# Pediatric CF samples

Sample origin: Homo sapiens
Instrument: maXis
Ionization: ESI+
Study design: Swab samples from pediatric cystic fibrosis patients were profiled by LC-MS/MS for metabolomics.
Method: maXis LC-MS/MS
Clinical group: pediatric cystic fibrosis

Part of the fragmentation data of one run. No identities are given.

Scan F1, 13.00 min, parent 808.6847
<pre>
87.0374: 39
99.0444: 37
133.0861: 38
149.1270: 37
177.0295: 43
183.0978: 36
192.1869: 36
194.1220: 42
195.1129: 37
215.1540: 45
219.0568: 42
239.1783: 51
281.2258: 53
283.2617: 999
284.2646: 211
325.2109: 39
327.2940: 42
337.0869: 36
395.3633: 36
415.3438: 37
450.3115: 37
550.4391: 38
551.4720: 40
586.5002: 46
600.5297: 40
607.4688: 293
608.4709: 130
609.4446: 45
672.4785: 35
679.4684: 37
743.4345: 108
804.6539: 49
805.6074: 90
805.6570: 58
806.6298: 80
808.6860: 241
</pre>

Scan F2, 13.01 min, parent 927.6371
<pre>
124.0831: 24
135.1136: 26
147.1148: 30
151.0725: 26
163.0919: 29
175.0945: 26
203.1485: 33
231.1349: 24
246.1228: 28
309.2737: 98
310.2777: 87
323.1416: 31
334.2155: 25
337.1141: 35
347.1812: 24
365.1346: 999
366.1346: 109
367.1414: 65
443.3629: 30
498.3283: 24
558.4921: 25
583.3539: 25
585.4865: 82
586.4897: 47
587.4849: 36
607.4586: 26
613.4655: 33
708.5571: 25
795.6169: 28
923.7516: 38
923.8042: 28
924.0260: 32
924.6942: 31
924.7592: 56
925.6926: 74
925.7715: 29
</pre>

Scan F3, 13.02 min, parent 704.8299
<pre>
99.0755: 42
115.0690: 70
117.0874: 144
157.1158: 63
175.1285: 193
186.1201: 69
233.1696: 143
235.1586: 44
244.1633: 87
269.2437: 64
273.1855: 41
291.2140: 77
307.2618: 55
308.2683: 66
331.2108: 48
349.2564: 36
365.1344: 999
366.1421: 154
371.2466: 44
380.2394: 46
389.2516: 62
409.2685: 58
437.2738: 37
438.7856: 60
447.2913: 141
448.3013: 54
496.3354: 41
503.3120: 37
505.3342: 93
554.3644: 38
563.3740: 68
621.4130: 77
622.4189: 36
679.4558: 90
680.4592: 58
701.5363: 37
</pre>

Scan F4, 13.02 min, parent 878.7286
<pre>
95.0826: 44
99.0838: 43
117.0876: 61
136.0835: 42
143.1019: 48
149.0924: 77
175.1311: 100
183.1402: 42
209.1857: 54
211.1434: 45
226.9486: 68
233.2188: 75
265.2504: 70
279.2286: 60
283.2574: 79
295.2291: 45
309.2760: 999
310.2757: 71
318.2030: 45
330.2443: 53
335.2970: 45
338.1062: 50
353.3154: 42
429.2993: 42
445.3982: 48
447.2893: 105
496.3188: 63
496.8232: 49
563.3926: 67
583.8735: 45
607.4677: 222
679.4562: 58
848.7211: 43
874.6407: 44
875.6439: 80
878.7292: 237
</pre>

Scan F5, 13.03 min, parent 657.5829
<pre>
81.0621: 59
89.0564: 52
95.0838: 64
100.1172: 52
123.1154: 45
133.0821: 43
150.1384: 45
177.1092: 67
209.1449: 49
231.1283: 47
251.1646: 48
269.2415: 42
280.2006: 43
289.3425: 43
292.2115: 42
307.2268: 50
307.2617: 999
308.2660: 328
311.2789: 45
317.1740: 45
318.1731: 49
319.3652: 57
329.2020: 47
333.2720: 57
341.1191: 43
346.2379: 48
347.1732: 41
371.2594: 181
372.2614: 53
463.2239: 43
486.3854: 42
528.3146: 42
541.4268: 50
654.4868: 43
654.5321: 44
655.5309: 139
</pre>

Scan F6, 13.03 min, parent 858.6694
<pre>
87.0418: 108
117.0864: 160
149.0953: 175
163.1079: 164
163.1438: 112
175.1305: 130
191.1746: 118
193.1568: 115
210.1212: 118
215.1629: 107
226.9489: 113
249.1121: 119
283.2669: 202
284.2632: 134
285.2207: 118
285.2907: 100
309.2767: 407
310.2805: 181
311.2956: 119
319.6670: 128
337.1013: 114
338.1042: 147
365.1349: 144
377.3139: 105
438.2805: 101
513.3898: 125
525.3508: 174
563.3986: 135
613.3992: 145
628.5021: 138
815.5433: 109
855.6677: 155
856.6150: 113
856.6853: 172
856.7363: 122
858.6750: 999
</pre>

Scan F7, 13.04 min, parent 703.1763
<pre>
87.0395: 111
99.0770: 87
115.0700: 165
117.0869: 550
157.1196: 111
166.1238: 99
175.1305: 619
186.1192: 295
197.1112: 134
215.1459: 199
233.1709: 496
244.1640: 261
273.1831: 309
291.2148: 240
307.2608: 604
320.7362: 86
331.2281: 119
365.1337: 999
389.2470: 385
409.2649: 197
409.7614: 86
429.2795: 89
438.2923: 198
447.2912: 478
448.2912: 139
496.3228: 151
505.3344: 287
506.3389: 98
563.3765: 233
564.3809: 128
621.4156: 422
622.4171: 138
679.4635: 261
680.4533: 125
700.6060: 103
701.5330: 200
</pre>

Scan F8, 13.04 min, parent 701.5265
<pre>
87.0392: 145
115.0720: 273
117.0853: 642
137.1048: 179
157.1181: 356
159.1335: 166
175.1292: 912
186.1188: 314
197.1132: 204
215.1430: 376
233.1691: 462
291.2136: 383
302.2025: 166
307.2612: 999
313.1991: 150
380.2477: 157
389.2457: 233
408.2529: 213
409.2612: 322
409.7686: 162
429.2748: 173
447.2880: 615
456.3165: 142
465.3320: 166
467.3050: 240
496.3268: 191
500.3900: 154
505.3312: 630
558.4244: 150
563.3754: 342
621.4194: 390
677.4471: 183
679.4622: 460
680.4599: 372
698.5394: 180
701.5281: 200
</pre>

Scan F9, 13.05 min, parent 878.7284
<pre>
117.0848: 123
125.0918: 102
129.9822: 80
141.0872: 74
157.1004: 75
175.1205: 77
177.1063: 79
177.1581: 90
186.1260: 76
233.1755: 123
244.1650: 71
265.2474: 126
267.1519: 75
270.2538: 71
280.1629: 80
283.2559: 134
309.2775: 999
310.2812: 324
311.2887: 157
323.9025: 77
337.1076: 94
366.1346: 85
367.1457: 84
389.2465: 97
441.3734: 77
447.2876: 193
488.3306: 77
496.3219: 117
525.8430: 91
557.4498: 82
605.4800: 88
607.4625: 289
641.4432: 115
875.7458: 88
876.6710: 71
878.7316: 413
</pre>

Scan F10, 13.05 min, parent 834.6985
<pre>
109.0596: 73
125.1407: 71
127.1457: 53
133.0831: 112
137.0956: 55
143.1004: 57
152.1113: 53
158.9624: 53
162.1232: 58
166.0848: 52
183.0983: 58
184.0734: 58
193.1598: 61
211.1255: 52
226.9517: 58
233.1655: 96
271.2309: 53
274.2557: 57
293.2209: 52
309.2758: 999
310.2928: 173
347.2256: 56
418.3477: 52
436.8006: 63
463.2999: 62
548.4170: 68
549.3243: 71
579.4067: 59
580.3919: 61
665.5042: 68
705.6488: 56
764.6371: 62
831.6038: 90
832.5959: 63
832.7059: 98
834.6962: 293
</pre>

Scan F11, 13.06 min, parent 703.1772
<pre>
99.0774: 142
115.0716: 221
117.0863: 539
157.1176: 244
175.1284: 545
186.1215: 287
206.1341: 109
215.1433: 298
233.1717: 583
244.1623: 203
273.1827: 195
291.2141: 214
302.2067: 128
307.2595: 378
313.1954: 149
349.2570: 111
365.1346: 999
380.2400: 122
389.2524: 195
409.2658: 208
438.2776: 95
438.7885: 142
447.2888: 415
467.3084: 114
467.8080: 101
496.3341: 181
503.3153: 104
505.3309: 303
506.3390: 137
563.3761: 310
621.4131: 200
622.4153: 136
679.4617: 285
680.4693: 101
681.4611: 118
701.5243: 131
</pre>

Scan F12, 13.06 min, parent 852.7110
<pre>
115.0688: 30
135.1129: 21
175.1268: 22
177.1069: 41
178.1118: 37
180.1082: 26
205.0876: 27
212.1626: 21
221.1397: 47
237.1056: 21
265.2504: 32
283.2598: 999
284.2633: 199
285.2686: 42
309.2693: 25
327.2882: 44
337.1034: 81
371.3159: 22
415.3370: 30
417.2583: 23
439.3451: 20
557.4264: 23
567.4239: 20
581.4630: 24
848.6661: 31
849.6119: 20
849.7010: 57
850.6894: 22
852.7120: 224
</pre>

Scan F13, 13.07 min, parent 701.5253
<pre>
115.0726: 225
117.0864: 733
157.1180: 238
159.1364: 125
175.1297: 923
176.1342: 137
186.1249: 167
206.1337: 153
215.1407: 311
233.1712: 999
234.1747: 157
244.1569: 174
273.1802: 153
291.2150: 284
307.2599: 430
349.2549: 259
367.2629: 182
380.2401: 125
389.2496: 368
407.2970: 132
409.2660: 223
438.2838: 342
447.2919: 435
448.2912: 157
465.3338: 132
496.3330: 185
496.8431: 152
505.3278: 461
563.3786: 517
564.3788: 192
621.4222: 364
679.4612: 416
681.4612: 125
698.5378: 152
699.5469: 197
701.5317: 210
</pre>

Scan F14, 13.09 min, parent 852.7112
<pre>
133.0803: 34
148.0072: 24
175.1325: 35
177.1059: 29
210.1545: 21
228.2358: 26
249.1097: 30
283.2602: 999
284.2651: 208
285.2657: 45
309.2776: 26
327.2862: 48
337.1006: 24
415.3397: 39
557.4135: 24
714.6345: 20
849.6196: 36
849.6933: 33
850.6965: 54
852.7097: 297
</pre>

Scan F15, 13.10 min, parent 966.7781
<pre>
133.0844: 96
142.1661: 52
143.1037: 76
149.1294: 55
158.9575: 106
165.1116: 54
177.1116: 124
180.0756: 69
185.1139: 52
209.1385: 55
216.9205: 60
223.1355: 61
223.1648: 69
285.1562: 52
291.1479: 89
309.2762: 999
310.2793: 205
311.2815: 60
314.9808: 52
352.9919: 61
397.3230: 59
397.3531: 53
476.3425: 57
550.9383: 66
553.3842: 53
626.5102: 82
651.5519: 61
665.5000: 56
723.5403: 57
807.6198: 52
896.6840: 76
902.5790: 81
962.6978: 63
963.7247: 129
964.7260: 123
966.7797: 710
</pre>

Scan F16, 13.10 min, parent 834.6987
<pre>
83.0824: 68
111.1124: 95
115.0697: 52
163.1473: 55
167.1104: 51
177.1068: 57
189.1597: 59
221.1705: 59
249.1134: 55
273.1859: 61
309.2773: 999
310.2788: 207
311.2892: 59
315.2806: 54
316.2977: 52
333.1747: 64
337.1126: 95
362.9213: 55
377.3579: 52
379.2772: 52
444.3422: 52
445.2791: 86
500.4174: 55
506.4095: 51
521.4484: 64
523.4408: 60
549.4241: 138
637.3309: 59
649.5190: 51
665.4521: 61
665.5044: 99
666.5134: 80
729.5326: 80
738.5099: 54
832.6860: 85
834.6983: 293
</pre>

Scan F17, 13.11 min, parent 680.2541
<pre>
337.1025: 472
338.1057: 83
365.1339: 999
366.1365: 250
367.1412: 36
</pre>

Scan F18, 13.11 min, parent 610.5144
<pre>
97.0990: 63
115.0710: 45
125.0957: 50
149.1330: 65
153.1204: 49
158.9598: 153
177.1644: 69
182.1563: 52
189.1067: 67
191.1128: 52
195.1111: 59
200.9436: 43
226.9507: 67
247.2372: 52
261.1916: 43
267.1172: 44
267.1656: 64
269.0780: 51
283.2647: 67
293.1417: 45
306.2790: 70
307.2601: 346
308.2598: 44
311.2920: 121
325.2106: 159
327.2206: 222
328.2292: 67
328.2663: 47
337.0997: 140
338.1044: 67
352.8901: 48
365.1362: 183
467.1994: 45
607.4740: 83
608.4647: 121
610.5170: 999
</pre>

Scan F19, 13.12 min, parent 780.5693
<pre>
108.0845: 161
115.0715: 215
117.0906: 223
123.1137: 141
157.1184: 184
175.1303: 999
195.1471: 135
215.1372: 184
233.1734: 571
234.1756: 130
235.1642: 139
273.2001: 325
291.2148: 234
299.7261: 118
305.8675: 197
309.2480: 135
389.2455: 235
409.2545: 130
427.8156: 119
438.2902: 184
447.2845: 389
467.3086: 185
496.3281: 234
505.3376: 239
524.3381: 123
554.3766: 148
563.3666: 310
564.3869: 143
621.4095: 231
639.4743: 149
670.9821: 138
679.4593: 337
737.5001: 275
780.5688: 157
</pre>

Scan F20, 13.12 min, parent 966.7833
<pre>
109.0944: 65
133.0822: 101
137.0974: 60
149.1379: 63
165.0886: 48
177.1036: 75
179.0936: 54
185.1389: 49
190.8972: 53
201.1596: 55
207.1351: 62
215.1383: 49
216.9176: 92
223.1556: 48
226.9517: 52
245.2227: 49
258.2340: 49
258.8841: 50
307.2634: 56
309.2752: 999
310.2782: 199
313.3013: 58
353.3033: 55
365.1302: 91
389.2054: 56
441.2787: 62
510.0027: 48
527.4063: 49
562.5140: 65
643.4604: 61
668.5706: 48
679.5303: 50
963.6979: 93
964.7652: 59
965.1251: 55
966.7836: 468
</pre>

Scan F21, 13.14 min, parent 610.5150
<pre>
90.9242: 36
90.9594: 27
90.9719: 42
95.0818: 41
109.0981: 32
111.1145: 39
123.1121: 33
133.0849: 42
135.1128: 40
136.1187: 37
157.1212: 31
172.1136: 29
190.0174: 28
221.1540: 29
266.2506: 26
293.1739: 54
301.1702: 27
306.2754: 86
307.2637: 244
308.2574: 41
309.2749: 32
309.3239: 26
325.2093: 133
325.3928: 29
326.2092: 32
327.2248: 131
328.2513: 51
330.2511: 28
337.1000: 66
350.3015: 29
365.1243: 43
372.2360: 41
559.3726: 30
607.4520: 35
608.4611: 113
610.5164: 999
</pre>

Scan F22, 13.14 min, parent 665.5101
<pre>
87.0419: 86
100.0974: 101
136.0622: 86
151.1420: 116
179.1049: 85
201.1145: 91
211.1966: 101
226.9455: 148
239.1785: 90
269.2535: 136
283.2620: 115
291.1639: 89
301.2103: 105
309.2769: 101
313.1902: 93
325.1967: 484
327.2288: 315
329.2052: 201
337.1003: 187
338.1078: 89
339.2802: 128
353.0822: 126
365.1310: 437
366.1420: 190
367.1389: 105
383.2535: 97
438.2825: 86
467.3013: 88
496.8288: 142
526.3596: 115
607.4669: 84
662.4559: 91
662.5374: 755
663.4795: 139
663.5432: 390
665.5062: 999
</pre>

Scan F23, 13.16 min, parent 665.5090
<pre>
94.0688: 97
124.0817: 99
136.1187: 108
151.0925: 95
153.0945: 94
158.9597: 120
185.1279: 108
186.1201: 99
226.9463: 288
267.1627: 117
269.2428: 215
325.1963: 451
327.2230: 101
337.0992: 231
339.2932: 138
340.2787: 96
351.1176: 112
351.7216: 140
352.1678: 183
353.0731: 212
354.2547: 109
365.1353: 544
366.1348: 109
379.2574: 122
380.7317: 107
389.2463: 189
397.2957: 90
411.2536: 86
505.3383: 90
621.4125: 181
662.5464: 360
662.6104: 90
663.4584: 145
663.4930: 205
663.5420: 507
665.5101: 999
</pre>

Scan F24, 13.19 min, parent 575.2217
<pre>
133.0815: 58
134.1039: 49
158.9604: 54
182.8867: 42
216.9154: 46
226.9493: 161
230.1353: 66
232.9045: 95
233.0815: 72
259.0946: 74
260.1073: 61
261.1062: 168
262.1122: 115
263.2362: 61
265.2475: 47
294.9405: 54
297.2791: 53
299.1434: 45
301.2756: 58
327.8300: 67
337.0681: 118
337.1028: 999
337.2564: 46
338.1050: 405
339.1836: 48
346.7937: 42
365.1320: 712
366.1378: 227
378.8130: 50
382.3482: 64
407.1653: 64
573.4387: 47
573.4984: 99
</pre>

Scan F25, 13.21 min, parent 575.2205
<pre>
89.0540: 72
137.0911: 58
156.9421: 51
163.1467: 41
184.8843: 61
198.8600: 54
200.0774: 39
216.8998: 48
224.0106: 62
226.9490: 58
234.1111: 62
247.2355: 57
252.8463: 52
252.8717: 74
258.1688: 46
259.0712: 62
259.1100: 54
259.2733: 45
261.1031: 430
265.1423: 49
283.8370: 50
313.8259: 54
321.2657: 46
322.8568: 48
329.2364: 50
337.1029: 999
338.1070: 332
339.1078: 41
357.2666: 46
365.1332: 750
366.1465: 111
367.1442: 118
417.7188: 39
516.2184: 49
573.3035: 50
</pre>

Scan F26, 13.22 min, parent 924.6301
<pre>
96.1089: 31
133.0787: 34
161.1279: 43
172.9939: 42
183.2043: 28
215.1634: 25
218.9219: 25
226.9530: 33
229.0854: 30
233.1159: 25
238.9509: 27
262.1221: 25
286.1332: 24
309.2737: 124
310.2788: 55
310.8100: 25
313.2762: 44
337.1021: 322
337.2754: 51
338.1066: 35
341.7635: 28
365.1359: 141
524.6987: 37
563.3673: 27
585.4972: 25
602.7189: 31
610.5105: 279
611.5202: 227
612.5146: 41
613.2208: 32
707.5640: 26
855.5998: 28
887.2969: 26
922.0114: 999
922.7465: 79
923.0216: 267
</pre>

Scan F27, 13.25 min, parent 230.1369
<pre>
83.0523: 88
92.0465: 71
104.0883: 69
106.0563: 95
107.0543: 269
108.0668: 78
121.0708: 55
123.0823: 50
124.0819: 999
124.1238: 54
125.0883: 214
131.0578: 217
132.0673: 117
133.0625: 59
145.0740: 106
148.0839: 478
149.0798: 297
150.1027: 53
151.0899: 55
159.0894: 47
170.0656: 95
171.0889: 75
172.0691: 51
172.0908: 119
172.1362: 60
183.0716: 53
184.0842: 50
186.1027: 52
188.0761: 65
188.1189: 52
189.1083: 163
194.0556: 53
212.1109: 48
212.1702: 57
213.1083: 55
230.1356: 638
</pre>

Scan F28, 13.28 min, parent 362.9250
<pre>
90.9733: 85
105.0289: 999
105.0976: 54
106.0289: 55
127.0843: 44
158.9607: 152
163.0742: 458
213.1218: 43
229.1264: 35
233.1399: 47
250.0850: 34
319.1679: 49
346.1119: 63
353.1453: 46
361.1836: 76
</pre>

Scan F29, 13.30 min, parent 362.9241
<pre>
90.9680: 47
91.0481: 55
105.0294: 999
105.0892: 50
106.0314: 113
107.0339: 68
140.0633: 65
163.0722: 507
164.0757: 73
188.1078: 55
201.0479: 71
215.0834: 54
226.9455: 48
243.0871: 64
320.1542: 39
324.1796: 37
341.3085: 50
347.1843: 50
</pre>

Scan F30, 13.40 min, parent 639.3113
<pre>
87.0393: 61
133.0575: 44
133.0817: 90
186.9156: 48
206.0010: 54
256.9592: 67
270.2284: 53
280.8802: 53
294.1677: 58
323.1956: 82
325.1624: 45
325.1955: 872
325.2448: 77
326.2003: 239
327.1974: 53
329.0867: 45
337.1013: 999
338.0996: 112
388.8433: 47
400.1793: 72
414.8422: 87
415.7473: 51
437.8816: 45
444.8713: 50
490.8094: 55
491.2115: 55
492.8076: 48
524.4677: 78
556.7433: 55
568.1539: 47
570.7536: 60
573.7960: 44
596.8638: 50
608.7073: 58
</pre>

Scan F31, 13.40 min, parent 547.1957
<pre>
149.0575: 25
197.0081: 26
233.0754: 241
250.9416: 23
257.9650: 25
267.0545: 26
274.9054: 20
316.9191: 26
337.1033: 999
338.1032: 209
339.1111: 67
365.1327: 21
375.9329: 22
380.8843: 28
394.1916: 25
412.8428: 24
417.2403: 20
461.9590: 34
465.1151: 25
522.1689: 35
</pre>

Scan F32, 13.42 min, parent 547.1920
<pre>
231.0705: 32
232.9286: 21
233.0750: 165
234.9429: 20
250.9381: 35
281.9370: 22
286.2408: 21
311.0320: 23
337.1031: 999
337.2127: 32
338.1060: 370
339.1179: 39
355.1094: 25
364.8388: 35
371.0776: 53
383.0899: 23
399.0704: 54
400.0663: 37
417.0829: 35
437.1880: 22
484.8239: 27
509.2388: 21
</pre>

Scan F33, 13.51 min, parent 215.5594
<pre>
90.8969: 236
105.0309: 554
118.0024: 253
118.9782: 306
121.0618: 283
128.9443: 250
136.0402: 171
147.0439: 315
160.9874: 651
178.9996: 563
181.0237: 250
184.0047: 221
185.9950: 327
195.0038: 215
197.0095: 999
198.0104: 171
200.9308: 215
200.9984: 212
202.0079: 189
204.9409: 215
212.9568: 253
</pre>

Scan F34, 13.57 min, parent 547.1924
<pre>
85.0216: 28
133.9658: 29
149.0528: 79
160.9879: 38
184.9441: 25
214.9119: 26
215.0203: 53
233.0773: 71
234.0157: 24
234.0865: 26
238.9169: 32
250.9302: 25
271.1151: 42
324.8289: 25
327.0115: 25
337.1017: 999
338.1031: 228
339.1002: 23
340.1116: 25
368.7706: 24
370.3508: 25
371.0679: 38
399.0794: 86
400.0688: 33
404.8141: 24
417.0768: 30
432.8571: 36
436.9487: 23
444.6927: 25
446.7348: 26
447.9875: 25
452.9751: 24
469.1171: 29
470.9758: 31
485.7369: 31
507.1187: 23
</pre>

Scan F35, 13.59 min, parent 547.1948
<pre>
95.0101: 30
115.9552: 34
127.9800: 31
146.9326: 28
151.9749: 35
188.9140: 23
200.9970: 28
203.0209: 27
215.0213: 56
216.0384: 35
233.0769: 101
234.0824: 41
256.9644: 26
286.0665: 26
290.0726: 37
295.1921: 31
307.9690: 27
325.7281: 33
329.0549: 28
337.1019: 999
338.1066: 258
339.1224: 29
339.2638: 30
363.0526: 25
371.0777: 57
381.7905: 29
389.0818: 38
395.9871: 32
397.3340: 31
399.0831: 53
404.8612: 23
413.0259: 25
417.0837: 54
437.2346: 26
448.7859: 26
515.0037: 25
</pre>

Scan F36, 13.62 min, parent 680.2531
<pre>
337.1031: 463
338.1055: 89
339.1099: 24
365.1340: 999
366.1376: 215
367.1360: 34
</pre>

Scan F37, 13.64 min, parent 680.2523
<pre>
337.1014: 452
338.1050: 102
365.1336: 999
366.1364: 190
367.1407: 50
</pre>

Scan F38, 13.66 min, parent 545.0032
<pre>
131.9716: 39
149.0560: 64
153.9757: 38
177.9488: 31
215.0163: 32
233.0772: 120
242.9253: 30
277.0106: 26
283.0225: 24
284.0255: 24
285.0683: 28
333.1762: 49
335.1665: 28
337.1036: 999
338.1036: 156
346.2749: 33
350.8017: 25
354.8547: 31
371.0860: 30
374.9591: 34
378.7755: 26
383.0945: 25
396.7400: 25
399.0624: 58
400.0738: 56
401.0719: 26
403.2122: 26
417.0793: 45
421.2150: 31
439.7093: 24
445.1457: 34
452.7497: 27
461.0363: 25
466.7848: 35
513.7090: 24
525.1902: 31
</pre>

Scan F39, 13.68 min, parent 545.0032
<pre>
149.0560: 87
154.9938: 33
221.9046: 42
225.0532: 42
233.0746: 212
247.9354: 37
249.1164: 32
251.9108: 36
266.9025: 33
279.2978: 61
285.0551: 36
320.8333: 34
321.1623: 35
330.9666: 51
337.1030: 999
337.2037: 51
337.7990: 30
338.1059: 350
339.8073: 29
346.7964: 31
350.7732: 37
371.0766: 50
389.0901: 75
399.0712: 190
401.9336: 58
411.7108: 76
417.0786: 82
418.0911: 57
419.0995: 51
433.0843: 36
438.7276: 34
444.8595: 35
467.1253: 35
469.8043: 32
485.1211: 36
534.1019: 38
</pre>

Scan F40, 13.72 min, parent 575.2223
<pre>
149.0574: 91
150.9752: 65
188.9773: 82
233.0772: 75
233.1150: 96
259.0868: 58
261.1068: 630
262.1117: 175
282.9883: 75
283.0101: 64
302.0092: 66
305.0301: 60
315.8513: 89
337.1040: 917
338.1024: 152
339.1060: 105
365.1373: 999
366.1388: 196
366.2231: 101
367.1281: 93
387.0451: 73
422.2766: 100
428.8056: 59
439.7330: 64
440.9060: 59
449.8538: 57
453.6979: 91
457.1628: 77
483.8232: 54
501.0151: 73
501.5896: 54
506.9402: 62
517.8475: 56
531.0569: 58
536.4699: 79
545.0399: 61
</pre>

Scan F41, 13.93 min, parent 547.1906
<pre>
105.0278: 21
115.9601: 27
149.0923: 24
170.9968: 23
182.9679: 24
202.9667: 21
233.0732: 152
234.0800: 32
283.0274: 29
293.9139: 23
336.1738: 21
337.1030: 999
338.1078: 146
383.0912: 39
417.1105: 27
447.1547: 23
480.9185: 28
528.7773: 21
</pre>

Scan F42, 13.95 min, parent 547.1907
<pre>
149.0598: 20
211.9655: 30
224.9475: 21
233.0787: 101
239.0700: 21
283.1722: 21
337.1033: 999
338.1037: 196
400.1480: 25
412.3920: 22
441.4989: 21
448.0041: 22
489.0952: 21
</pre>
